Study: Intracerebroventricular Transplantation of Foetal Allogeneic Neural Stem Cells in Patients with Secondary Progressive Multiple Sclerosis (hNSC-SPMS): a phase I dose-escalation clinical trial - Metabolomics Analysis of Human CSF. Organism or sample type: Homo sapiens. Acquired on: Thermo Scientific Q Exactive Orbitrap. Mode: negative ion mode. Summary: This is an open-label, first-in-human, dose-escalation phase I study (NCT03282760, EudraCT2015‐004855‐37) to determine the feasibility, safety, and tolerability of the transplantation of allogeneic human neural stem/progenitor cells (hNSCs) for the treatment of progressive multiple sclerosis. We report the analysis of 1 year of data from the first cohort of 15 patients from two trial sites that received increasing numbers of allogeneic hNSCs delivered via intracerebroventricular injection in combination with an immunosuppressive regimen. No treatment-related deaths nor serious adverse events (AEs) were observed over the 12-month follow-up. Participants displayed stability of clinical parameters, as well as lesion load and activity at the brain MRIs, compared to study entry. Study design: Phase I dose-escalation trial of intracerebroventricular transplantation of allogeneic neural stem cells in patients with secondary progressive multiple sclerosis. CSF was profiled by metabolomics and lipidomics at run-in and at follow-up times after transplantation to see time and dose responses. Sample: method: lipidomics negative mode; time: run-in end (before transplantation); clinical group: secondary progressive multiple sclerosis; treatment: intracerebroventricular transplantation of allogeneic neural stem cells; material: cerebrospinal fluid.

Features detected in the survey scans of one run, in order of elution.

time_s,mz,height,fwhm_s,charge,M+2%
238,279.172,7.8e3,5,-,-
238,253.156,9.8e3,14,-,-
238,367.359,6.9e3,4,-,-
239,502.209,1.1e4,14,-,-
239,126.055,1.1e4,61,-,-
239,454.172,9.9e3,16,-,-
239,497.168,8.2e3,7,-,-
239,418.196,1.1e4,17,-,-
239,154.933,9.6e3,18,-,-
239,475.383,8.9e3,5,-,-
240,860.711,1.3e4,22,-,-
240,129.055,1.3e4,44,-,-
240,198.124,1.0e4,16,-,-
240,320.955,9.1e3,2,-,-
240,140.082,8.4e3,3,-,-
240,142.050,8.2e3,4,-,-
240,341.208,7.7e3,3,-,-
240,261.146,1.9e4,78,-,-
240,262.156,9.9e3,19,-,-
240,199.097,8.3e3,2,-,-
240,339.327,8.0e3,7,-,-
240,185.030,8.0e3,3,-,-
240,554.347,8.0e3,5,-,-
240,170.910,7.9e3,7,-,-
240,991.836,7.8e3,3,-,-
241,198.077,1.4e4,92,-,-
241,164.963,1.1e4,44,-,-
241,177.967,9.1e3,7,-,-
241,247.014,8.9e3,7,-,-
241,245.151,8.6e3,23,-,-
241,596.102,8.6e3,4,-,-
241,219.114,7.9e3,18,-,-
241,194.981,7.9e3,4,-,-
241,139.050,7.4e3,8,-,-
242,231.090,1.1e4,30,-,-
242,191.082,1.1e4,13,-,-
242,673.099,9.6e3,19,-,-
242,203.059,7.7e3,3,-,-
242,189.979,3.2e4,63,-,-
242,275.045,1.1e4,21,-,-
